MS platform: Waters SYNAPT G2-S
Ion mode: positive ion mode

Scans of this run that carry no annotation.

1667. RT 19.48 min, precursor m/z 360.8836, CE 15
135.0306 | 67
152.9062 | 75
188.1373 | 81
247.1011 | 65
256.8337 | 100
265.8012 | 62
274.8560 | 83
284.7417 | 67
287.8471 | 79
301.7993 | 65

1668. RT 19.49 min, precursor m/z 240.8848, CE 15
172.8599 | 66
185.9044 | 83
206.8761 | 100

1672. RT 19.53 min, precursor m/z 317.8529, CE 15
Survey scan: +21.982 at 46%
136.0662 | 50
193.8444 | 56
193.8850 | 57
207.0873 | 48
216.8273 | 65
243.7473 | 100
250.8339 | 61
275.8102 | 87
280.8112 | 54
290.9043 | 61

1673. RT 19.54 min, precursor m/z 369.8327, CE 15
171.8569 | 70
176.8920 | 73
199.2166 | 72
248.8325 | 98
256.8478 | 100
280.8291 | 83
292.8141 | 83
320.8201 | 67
322.0425 | 77
335.8219 | 88

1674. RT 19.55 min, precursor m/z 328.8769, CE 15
209.8739 | 60
209.9033 | 51
240.2287 | 52
248.8329 | 56
249.8334 | 52
260.8388 | 58
270.8483 | 100
271.8496 | 48
287.8418 | 91
287.8487 | 64

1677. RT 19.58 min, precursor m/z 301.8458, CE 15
136.8730 | 57
144.9292 | 60
163.1701 | 60
202.8576 | 58
209.8725 | 62
214.8783 | 100
215.8305 | 56
219.0565 | 60
227.8813 | 57
228.2894 | 85

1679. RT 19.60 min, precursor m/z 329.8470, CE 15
138.0607 | 21
145.0081 | 22
200.0493 | 21
214.9229 | 21
249.8326 | 100
251.8232 | 33
269.8398 | 63
270.8444 | 43
287.8538 | 28
304.1413 | 25

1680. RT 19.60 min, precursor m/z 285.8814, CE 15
128.8776 | 26
208.8782 | 22
209.8717 | 100
209.8772 | 74
210.8762 | 50
211.8722 | 43
212.8662 | 44
227.8829 | 44
229.8742 | 25
237.8285 | 26

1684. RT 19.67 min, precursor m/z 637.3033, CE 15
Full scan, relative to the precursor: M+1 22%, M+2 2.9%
136.9348 | 56
273.0124 | 69
319.8036 | 100
410.8097 | 69
415.0042 | 83
417.0775 | 65
424.8819 | 69
435.7122 | 88
541.7978 | 54
576.6467 | 90

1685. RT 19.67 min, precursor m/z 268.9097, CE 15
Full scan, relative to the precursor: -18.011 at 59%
116.0667 | 55
171.8563 | 83
177.0897 | 45
180.0275 | 36
191.8570 | 45
209.8733 | 88
210.8799 | 81
212.8730 | 100
226.8326 | 45
236.8747 | 40

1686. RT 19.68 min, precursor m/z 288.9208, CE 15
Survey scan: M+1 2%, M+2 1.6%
128.8701 | 31
132.9060 | 100
172.8643 | 42
175.8818 | 31
186.8838 | 32
217.8727 | 83
218.8916 | 48
232.8706 | 29
262.9842 | 30
272.8812 | 29

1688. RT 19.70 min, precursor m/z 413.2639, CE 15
204.8297 | 69
222.8452 | 100
267.8461 | 78
283.8173 | 100
313.8207 | 48
316.0643 | 45
324.7899 | 68
329.8216 | 48
354.7657 | 80
357.8013 | 52

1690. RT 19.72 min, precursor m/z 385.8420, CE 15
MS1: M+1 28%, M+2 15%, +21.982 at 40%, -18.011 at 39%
159.0614 | 59
254.8425 | 66
256.8466 | 66
256.8549 | 70
264.7952 | 75
294.8282 | 45
301.8412 | 100
326.8063 | 74
341.8349 | 63
357.8454 | 42

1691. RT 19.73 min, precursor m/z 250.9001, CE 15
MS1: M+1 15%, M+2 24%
108.0412 | 73
133.9106 | 100
148.9079 | 74
150.9164 | 65
151.9216 | 93

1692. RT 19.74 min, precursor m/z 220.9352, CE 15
132.9006 | 100
132.9641 | 68
133.9138 | 61
206.0941 | 86

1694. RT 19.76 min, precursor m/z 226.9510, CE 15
118.9223 | 53
132.9076 | 41
138.9366 | 34
140.8805 | 34
149.9062 | 84
167.8714 | 35
167.8767 | 56
169.8477 | 53
191.7911 | 41
191.8265 | 100

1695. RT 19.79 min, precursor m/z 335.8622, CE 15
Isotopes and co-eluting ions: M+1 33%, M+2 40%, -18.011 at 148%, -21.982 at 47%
120.9278 | 58
171.8559 | 62
175.0160 | 58
190.1321 | 81
190.8405 | 100
191.8638 | 58
206.8985 | 58
220.8846 | 56
256.8514 | 81
265.1505 | 75

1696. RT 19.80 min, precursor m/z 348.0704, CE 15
112.8997 | 27
136.0611 | 26
204.8343 | 100
205.8317 | 29
222.8451 | 22
238.9487 | 20
249.8281 | 41
260.8086 | 26
266.8315 | 49
311.8297 | 24

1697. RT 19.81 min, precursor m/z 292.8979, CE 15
136.9036 | 49
171.8574 | 73
173.8471 | 53
191.8513 | 80
196.8813 | 76
222.9077 | 62
255.8773 | 56
260.7942 | 56
266.8599 | 100
276.9011 | 84

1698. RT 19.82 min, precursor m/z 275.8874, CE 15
127.8644 | 5
128.0628 | 11
128.8722 | 4
154.0851 | 5
173.0517 | 16
174.0537 | 4
201.0459 | 100
219.0533 | 3
235.8640 | 3
273.8979 | 5

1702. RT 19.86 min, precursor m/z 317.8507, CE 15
150.9158 | 53
175.8300 | 60
185.8330 | 64
248.8290 | 51
253.8533 | 58
254.9013 | 100
272.8175 | 56
277.8299 | 93
279.2210 | 49
296.8996 | 51

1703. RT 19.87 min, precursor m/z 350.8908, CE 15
138.1457 | 61
142.9555 | 57
156.8923 | 61
188.8377 | 79
192.8450 | 100
197.9076 | 61
211.8722 | 54
276.7948 | 57
286.7901 | 52
312.1193 | 52

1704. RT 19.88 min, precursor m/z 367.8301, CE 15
168.9179 | 46
196.8802 | 43
220.0085 | 40
234.8448 | 43
284.8786 | 71
296.1264 | 51
320.8161 | 37
321.8191 | 36
351.1215 | 100
352.9339 | 40

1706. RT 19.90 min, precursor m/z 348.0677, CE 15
113.9677 | 23
136.0618 | 66
202.8389 | 24
204.8304 | 100
204.8390 | 43
249.8337 | 33
266.8296 | 41
266.8375 | 45
267.8501 | 38
287.8047 | 22

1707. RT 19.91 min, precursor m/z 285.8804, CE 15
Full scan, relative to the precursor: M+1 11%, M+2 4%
152.9035 | 12
186.8793 | 11
192.8703 | 17
207.8278 | 12
209.8730 | 100
210.8802 | 18
210.8846 | 13
219.2798 | 16
228.8814 | 20
230.8800 | 14

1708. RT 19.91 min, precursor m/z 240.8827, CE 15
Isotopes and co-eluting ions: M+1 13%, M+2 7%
118.0390 | 29
132.9038 | 100
134.9112 | 46
140.8700 | 48
179.8542 | 29
200.8573 | 44
200.9709 | 31
204.9067 | 54
216.9424 | 37
226.1025 | 33

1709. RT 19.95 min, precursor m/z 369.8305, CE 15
152.9279 | 42
177.1272 | 43
209.8811 | 49
239.2901 | 100
264.8303 | 40
295.7683 | 43
298.0315 | 42
303.0655 | 62
312.8027 | 43
325.0814 | 45

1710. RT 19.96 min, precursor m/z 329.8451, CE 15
162.1273 | 27
193.0523 | 27
200.1027 | 32
247.8342 | 46
249.8313 | 100
268.8454 | 29
269.8394 | 61
270.8468 | 57
288.8450 | 26
313.8202 | 28

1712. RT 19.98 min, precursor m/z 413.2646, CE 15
204.8326 | 100
221.8339 | 39
253.9784 | 42
259.8387 | 34
262.7654 | 40
264.7956 | 34
273.8110 | 34
283.8135 | 51
306.8386 | 39
327.8021 | 44

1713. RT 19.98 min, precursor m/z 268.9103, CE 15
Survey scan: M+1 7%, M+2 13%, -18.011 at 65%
138.9543 | 67
139.9714 | 76
151.0365 | 54
183.8819 | 92
192.8740 | 72
210.8404 | 100
210.8766 | 93
210.8818 | 96
226.8985 | 62
227.8839 | 62

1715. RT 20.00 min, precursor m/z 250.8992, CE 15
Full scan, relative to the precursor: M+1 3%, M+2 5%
153.9216 | 26
165.9061 | 25
166.9787 | 51
168.9232 | 31
170.1925 | 53
181.9152 | 26
184.0960 | 39
186.8673 | 37
186.8922 | 100
226.0699 | 27

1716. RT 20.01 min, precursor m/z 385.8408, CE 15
113.8673 | 52
174.8898 | 62
182.8945 | 51
277.8301 | 74
282.8112 | 60
289.8579 | 100
292.8378 | 51
299.8365 | 83
301.8214 | 68
324.6579 | 83

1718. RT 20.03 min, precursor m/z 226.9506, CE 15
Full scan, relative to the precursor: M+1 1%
132.9069 | 53
178.1178 | 100
183.0193 | 71
183.8274 | 47
185.8837 | 55

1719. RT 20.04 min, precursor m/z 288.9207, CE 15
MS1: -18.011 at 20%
169.8790 | 78
172.8602 | 83
198.8420 | 71
204.8335 | 86
211.8605 | 89
211.8682 | 77
212.8660 | 79
212.8768 | 77
229.8976 | 98
232.8272 | 100

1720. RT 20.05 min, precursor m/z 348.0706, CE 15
132.8994 | 19
136.0637 | 100
204.8333 | 63
222.8425 | 29
248.8237 | 41
264.8367 | 24
267.8386 | 19
289.1109 | 23
303.8087 | 17
313.8356 | 18

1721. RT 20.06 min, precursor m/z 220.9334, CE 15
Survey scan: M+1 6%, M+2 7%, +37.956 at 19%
133.9098 | 38
137.0648 | 43
148.0978 | 55
151.0620 | 64
152.9006 | 28
157.8975 | 100
165.0688 | 30
174.9393 | 47
180.9091 | 64

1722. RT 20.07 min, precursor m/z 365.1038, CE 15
123.9994 | 57
162.9461 | 60
171.8605 | 57
196.8907 | 55
203.0070 | 59
209.8774 | 100
258.8502 | 52
262.8459 | 55
273.7943 | 83
308.8418 | 72

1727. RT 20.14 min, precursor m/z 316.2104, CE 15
112.9271 | 80
172.8602 | 73
175.8934 | 80
183.9948 | 65
206.8238 | 52
212.8471 | 85
242.8974 | 60
248.8442 | 65
254.8530 | 67
278.8546 | 100

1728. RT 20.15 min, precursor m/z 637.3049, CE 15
162.9410 | 73
397.7062 | 62
447.6588 | 55
476.8114 | 60
494.4361 | 65
508.0899 | 75
526.8218 | 73
532.0818 | 60
576.6392 | 100
621.6473 | 58

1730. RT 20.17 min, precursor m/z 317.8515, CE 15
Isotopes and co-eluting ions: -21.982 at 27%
116.9319 | 100
160.8111 | 58
199.0499 | 53
231.8207 | 97
233.8315 | 70
237.8772 | 80
257.8621 | 86
277.7982 | 76
306.3043 | 83
315.0952 | 59

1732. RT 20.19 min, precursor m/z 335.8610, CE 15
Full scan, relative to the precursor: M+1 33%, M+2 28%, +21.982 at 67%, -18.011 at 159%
171.8395 | 83
173.8328 | 72
182.9038 | 62
188.8393 | 77
206.8741 | 77
206.8982 | 60
222.8379 | 100
224.9131 | 79
225.1406 | 62
286.2969 | 89

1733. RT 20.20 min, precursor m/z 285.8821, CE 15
135.1107 | 12
192.8727 | 17
209.8725 | 100
210.8769 | 15
211.8801 | 12
213.8836 | 13
213.8925 | 14
227.8837 | 38
229.8767 | 20
268.9092 | 12

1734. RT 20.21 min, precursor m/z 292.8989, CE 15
138.8491 | 43
156.9191 | 43
187.8684 | 65
208.8843 | 45
209.8712 | 67
209.8801 | 69
215.8690 | 48
234.8304 | 51
276.9083 | 64
277.0772 | 100

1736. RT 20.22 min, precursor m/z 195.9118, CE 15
106.0739 | 36
138.9661 | 36
153.0840 | 100

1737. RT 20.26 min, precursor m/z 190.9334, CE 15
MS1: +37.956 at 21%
150.9158 | 100

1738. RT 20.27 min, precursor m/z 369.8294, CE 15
149.1005 | 100
174.8833 | 76
205.0267 | 67
234.9286 | 71
246.7822 | 78
264.7981 | 77
300.8120 | 64
309.8062 | 62
311.8384 | 82
329.7993 | 69

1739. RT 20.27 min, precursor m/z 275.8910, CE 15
151.0564 | 3
154.0782 | 6
155.0812 | 4
171.0350 | 5
171.0398 | 4
173.0532 | 9
201.0462 | 100
202.0465 | 3
202.0524 | 3
258.8935 | 5

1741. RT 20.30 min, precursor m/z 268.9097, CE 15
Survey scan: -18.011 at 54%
169.8647 | 55
171.8591 | 83
178.9261 | 52
192.8668 | 95
194.9118 | 100
208.9751 | 52
209.8794 | 55
210.8949 | 58
212.8695 | 67
252.9468 | 58

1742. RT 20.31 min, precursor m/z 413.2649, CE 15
210.8905 | 74
211.8511 | 78
212.8782 | 74
265.8058 | 82
267.8071 | 72
279.8336 | 78
311.8332 | 100
322.7693 | 91
331.0350 | 89
347.7876 | 89

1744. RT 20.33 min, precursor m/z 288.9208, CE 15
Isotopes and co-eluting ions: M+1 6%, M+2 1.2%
134.9415 | 41
148.9569 | 60
175.8789 | 44
208.8515 | 64
211.8615 | 100
230.9799 | 56
231.8806 | 81
252.8818 | 41
270.7953 | 41
272.1698 | 41

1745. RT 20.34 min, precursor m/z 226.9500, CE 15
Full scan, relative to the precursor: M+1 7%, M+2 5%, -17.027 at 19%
147.9104 | 30
148.8927 | 85
149.9073 | 94
150.9131 | 55
151.9229 | 30
167.9188 | 100
172.0594 | 40
194.9554 | 38
197.0900 | 28
206.8250 | 62

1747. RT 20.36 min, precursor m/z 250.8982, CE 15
118.9192 | 49
130.8976 | 51
132.9011 | 100
150.8701 | 86
160.9276 | 49
166.1951 | 82
167.9133 | 91
178.0799 | 91
183.0237 | 56
190.8559 | 56

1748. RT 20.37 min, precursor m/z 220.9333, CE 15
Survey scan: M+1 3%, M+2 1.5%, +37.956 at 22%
131.9172 | 44
132.9031 | 47
133.1073 | 100
140.8908 | 38
148.9142 | 60
162.9074 | 62
178.0746 | 57
191.0862 | 50

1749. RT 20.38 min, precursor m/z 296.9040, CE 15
118.9189 | 14
169.8608 | 20
171.8587 | 100
172.8688 | 12
187.7746 | 15
192.8771 | 24
209.8739 | 45
211.8897 | 14
212.8883 | 15
240.8890 | 14

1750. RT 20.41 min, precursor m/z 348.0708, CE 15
136.0606 | 17
181.0554 | 17
204.8329 | 100
204.8384 | 38
208.9302 | 22
215.8288 | 21
249.8390 | 39
252.8330 | 17
300.2527 | 18
327.8107 | 27

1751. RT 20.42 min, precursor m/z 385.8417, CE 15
117.0715 | 69
222.8759 | 82
242.8413 | 69
256.8562 | 90
258.9093 | 76
265.7565 | 78
265.7951 | 100
307.8020 | 67
312.8050 | 92
321.8217 | 82

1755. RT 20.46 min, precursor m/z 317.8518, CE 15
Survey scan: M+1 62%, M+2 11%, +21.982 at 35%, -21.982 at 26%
118.9176 | 54
134.1126 | 57
172.8657 | 45
175.0856 | 100
181.0625 | 63
193.8434 | 100
224.8509 | 51
227.2574 | 45
270.8177 | 63
275.8508 | 53

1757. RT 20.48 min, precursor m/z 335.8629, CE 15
173.8728 | 68
180.9230 | 57
180.9496 | 100
189.8437 | 91
192.8852 | 74
220.8491 | 62
224.9114 | 89
238.8710 | 64
275.8219 | 70
322.7214 | 60

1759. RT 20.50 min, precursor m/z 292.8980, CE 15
127.9884 | 36
129.0302 | 67
150.9160 | 100
158.8878 | 44
174.9700 | 38
175.8786 | 59
190.8526 | 41
209.8727 | 46
220.8861 | 40
276.9069 | 51

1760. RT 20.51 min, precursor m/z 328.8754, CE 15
144.9307 | 29
188.0134 | 32
232.8283 | 29
240.8752 | 34
249.8267 | 76
249.8354 | 100
263.2983 | 29
270.8428 | 46
287.8485 | 52
322.3916 | 44
